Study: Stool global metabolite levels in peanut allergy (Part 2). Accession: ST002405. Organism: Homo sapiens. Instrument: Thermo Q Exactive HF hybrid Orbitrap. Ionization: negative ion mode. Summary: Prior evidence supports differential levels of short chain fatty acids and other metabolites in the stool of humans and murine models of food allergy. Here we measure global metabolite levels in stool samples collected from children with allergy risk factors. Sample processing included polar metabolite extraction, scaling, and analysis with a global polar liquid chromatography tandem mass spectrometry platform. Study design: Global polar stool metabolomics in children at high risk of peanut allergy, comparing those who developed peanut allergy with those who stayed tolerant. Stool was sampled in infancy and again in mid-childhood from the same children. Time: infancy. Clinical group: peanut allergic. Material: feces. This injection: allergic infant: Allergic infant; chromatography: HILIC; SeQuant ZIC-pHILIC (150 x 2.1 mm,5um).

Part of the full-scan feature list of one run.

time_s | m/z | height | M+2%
1441 | 134.9604 | 1.1e5 | -
1443 | 89.0085 | 1.5e5 | -
1443 | 89.0389 | 1.4e5 | -
1449 | 89.0085 | 1.6e5 | -
1449 | 117.0185 | 5.3e4 | -
1450 | 172.9574 | 5.2e4 | -
1450 | 145.0500 | 4.7e4 | -
1452 | 89.0384 | 1.7e5 | -
1453 | 101.0234 | 7.3e4 | -
1454 | 101.0598 | 5.7e4 | -
1455 | 89.0081 | 1.7e5 | -
1455 | 117.0185 | 5.3e4 | -
1459 | 89.0083 | 1.7e5 | -
1459 | 92.0206 | 6.8e4 | -
1461 | 89.0381 | 7.5e4 | -
1463 | 74.9927 | 3.1e5 | -
1468 | 89.0388 | 1.6e5 | -
1471 | 101.0234 | 7.9e4 | -
1472 | 89.0384 | 1.6e5 | -
1474 | 89.0083 | 1.7e5 | -
1474 | 91.0388 | 7.6e4 | -
1475 | 159.0657 | 5.5e4 | -
1476 | 140.9649 | 1.1e5 | -
1478 | 101.0598 | 4.9e4 | -
1479 | 117.0185 | 5.5e4 | -
1483 | 166.0538 | 7.1e4 | -
1483 | 288.8866 | 5.0e4 | -
1485 | 140.9649 | 1.2e5 | -
1487 | 89.0079 | 1.6e5 | -
1491 | 89.0384 | 1.6e5 | -
1491 | 101.0234 | 7.4e4 | -
1491 | 101.0598 | 6.2e4 | -
1491 | 129.0549 | 5.0e4 | -
1492 | 116.0708 | 1.0e5 | -
1492 | 117.0185 | 6.5e4 | -
1493 | 246.9296 | 6.5e4 | -
1493 | 159.0657 | 5.9e4 | -
1494 | 89.0384 | 1.7e5 | -
1498 | 89.0080 | 1.7e5 | -
1506 | 95.9791 | 6.7e4 | -
1506 | 101.0598 | 5.6e4 | -
1508 | 89.0083 | 1.5e5 | -
1508 | 89.0390 | 1.2e5 | -
1511 | 131.0707 | 6.6e4 | -
1513 | 89.0381 | 1.3e5 | -
1513 | 140.9649 | 1.0e5 | -
1513 | 117.0185 | 6.2e4 | -
1513 | 124.0397 | 5.2e4 | -
1514 | 89.0081 | 1.7e5 | -
1518 | 117.0185 | 7.6e4 | -
1518 | 159.0657 | 5.5e4 | -
1519 | 89.0390 | 8.8e4 | -
1519 | 129.0550 | 5.3e4 | -
1520 | 115.0756 | 1.0e5 | -
1523 | 92.0333 | 5.2e4 | -
1523 | 303.9024 | 5.2e4 | -
1528 | 89.0387 | 1.7e5 | -
1528 | 179.0555 | 5.7e4 | -
1529 | 89.0083 | 1.7e5 | -
1530 | 115.0391 | 5.0e4 | -
1532 | 89.0384 | 1.8e5 | -
1532 | 91.0388 | 7.7e4 | -
1532 | 328.8790 | 5.6e4 | -
1533 | 101.0234 | 6.3e4 | -
1534 | 89.0079 | 1.8e5 | -
1535 | 91.0388 | 8.8e4 | -
1535 | 344.8769 | 6.2e4 | -
1539 | 291.8950 | 8.6e4 | -
1540 | 89.0388 | 1.6e5 | -
1540 | 89.0087 | 1.2e5 | -
1540 | 145.0499 | 5.1e4 | -
1542 | 145.0502 | 4.7e4 | -
1543 | 89.0083 | 1.7e5 | -
1544 | 101.0598 | 5.7e4 | -
1544 | 129.0549 | 5.2e4 | -
1544 | 100.9659 | 4.8e4 | -
1547 | 89.0385 | 1.8e5 | -
1547 | 89.0079 | 1.5e5 | -
1547 | 311.8911 | 5.0e4 | -
1548 | 93.0003 | 8.2e4 | -
1548 | 91.0388 | 8.1e4 | -
1552 | 159.0656 | 6.6e4 | -
1552 | 117.0185 | 6.6e4 | -
1552 | 364.8729 | 4.7e4 | -
1553 | 101.0234 | 6.9e4 | -
1553 | 129.0549 | 4.8e4 | -
1555 | 250.9203 | 5.0e4 | -
1557 | 91.0388 | 7.4e4 | -
1557 | 124.0397 | 4.7e4 | -
1557 | 101.0032 | 4.7e4 | -
1559 | 89.0086 | 1.5e5 | -
1559 | 394.8507 | 5.3e4 | -
1560 | 117.0184 | 5.9e4 | -
1561 | 89.0385 | 1.9e5 | -
1561 | 129.0549 | 6.3e4 | -
1562 | 101.0598 | 5.8e4 | -
1564 | 89.0078 | 1.3e5 | -
1567 | 397.8591 | 5.6e4 | -
1567 | 93.0178 | 5.0e4 | -
1569 | 161.0450 | 1.3e5 | -
1569 | 117.0185 | 5.4e4 | -
1570 | 89.0080 | 1.8e5 | -
1570 | 101.0234 | 6.3e4 | -
1571 | 89.0380 | 1.2e5 | -
1574 | 89.0386 | 1.8e5 | -
1574 | 101.0030 | 1.1e5 | -
1575 | 145.0059 | 5.2e4 | -
1575 | 101.9798 | 4.7e4 | -
1577 | 140.9649 | 1.5e5 | -
1578 | 89.0387 | 1.7e5 | -
1578 | 612.7963 | 8.5e4 | -
1578 | 145.9828 | 7.7e4 | -
1578 | 101.0233 | 6.6e4 | -
1578 | 124.0008 | 6.3e4 | -
1578 | 356.9038 | 5.3e4 | -
1578 | 484.8502 | 5.3e4 | -
1579 | 400.8677 | 3.3e5 | -
1579 | 334.8961 | 2.0e5 | -
1579 | 140.9774 | 1.7e5 | -
1579 | 96.9872 | 1.6e5 | -
1579 | 88.0394 | 1.2e5 | -
1579 | 84.9896 | 7.4e4 | -
1581 | 294.9034 | 3.6e5 | -
1581 | 156.9425 | 3.1e5 | -
1581 | 89.0084 | 1.7e5 | -
1581 | 206.9494 | 1.2e5 | -
1581 | 506.8319 | 7.5e4 | -
1581 | 440.8603 | 7.4e4 | -
1581 | 824.7241 | 5.9e4 | -
1582 | 272.9216 | 1.7e5 | -
1582 | 367.8814 | 1.3e5 | -
1582 | 180.9577 | 5.7e4 | -
1582 | 117.0183 | 5.5e4 | -
1583 | 101.0026 | 1.1e5 | -
1584 | 129.0550 | 5.3e4 | -
1586 | 89.0383 | 1.8e5 | -
1587 | 347.8854 | 1.8e5 | -
1587 | 101.0029 | 1.1e5 | -
1587 | 101.0598 | 5.7e4 | -
1590 | 89.0080 | 1.7e5 | -
1590 | 100.9659 | 9.1e4 | -
1590 | 74.9897 | 7.0e4 | -
1591 | 91.0388 | 8.6e4 | -
1592 | 89.0384 | 1.4e5 | -
1592 | 117.0185 | 5.6e4 | -
1595 | 101.9798 | 4.7e4 | -
1596 | 129.0549 | 5.3e4 | -
1597 | 89.0080 | 1.7e5 | -
1597 | 100.9664 | 7.4e4 | -
1597 | 101.0233 | 6.6e4 | -
1597 | 336.8883 | 4.9e4 | -
1598 | 159.0656 | 6.0e4 | -
1600 | 89.0385 | 1.7e5 | -
1600 | 131.0706 | 7.2e4 | -
1600 | 95.9791 | 5.6e4 | -
1602 | 89.0081 | 1.8e5 | -
1604 | 129.0550 | 5.4e4 | -
1605 | 101.0031 | 4.7e4 | -
1606 | 89.0085 | 1.5e5 | -
1610 | 89.0083 | 1.7e5 | -
1610 | 91.0388 | 9.2e4 | -
1610 | 101.0234 | 6.6e4 | -
1610 | 117.0185 | 5.7e4 | -
1610 | 101.0599 | 5.5e4 | -
1611 | 146.9652 | 3.2e5 | -
1611 | 95.9791 | 5.4e4 | -
1614 | 89.0384 | 1.7e5 | -
1616 | 89.0088 | 7.1e4 | -
1618 | 89.0385 | 1.1e5 | -
1618 | 101.0234 | 7.4e4 | -
1619 | 115.0756 | 1.1e5 | -
1619 | 394.8506 | 4.8e4 | -
1622 | 89.0386 | 1.7e5 | -
1622 | 101.0598 | 4.7e4 | -
1623 | 89.0078 | 1.2e5 | -
1628 | 180.9576 | 6.3e4 | -
1631 | 116.0708 | 1.0e5 | -
1631 | 101.0234 | 5.8e4 | -
1633 | 91.0388 | 9.3e4 | -
1633 | 117.0185 | 5.0e4 | -
1635 | 131.0708 | 5.3e4 | -
1635 | 159.0657 | 5.2e4 | -
1636 | 89.0386 | 1.6e5 | -
1637 | 101.0233 | 6.0e4 | -
1638 | 89.0083 | 1.6e5 | -
1640 | 92.0205 | 7.4e4 | -
1642 | 244.9054 | 5.4e4 | -
1644 | 89.0385 | 1.7e5 | -
1644 | 89.0085 | 1.2e5 | -
1645 | 89.0382 | 1.7e5 | -
1645 | 131.0706 | 6.2e4 | -
1646 | 204.9127 | 1.9e5 | -
1646 | 93.0002 | 7.3e4 | -
1646 | 101.0598 | 5.9e4 | -
1646 | 89.0075 | 5.5e4 | -
1646 | 129.0549 | 5.5e4 | -
1649 | 118.9567 | 2.0e5 | -
1649 | 162.9393 | 5.0e4 | -
1653 | 130.0865 | 1.2e5 | -
1654 | 89.0082 | 1.9e5 | -
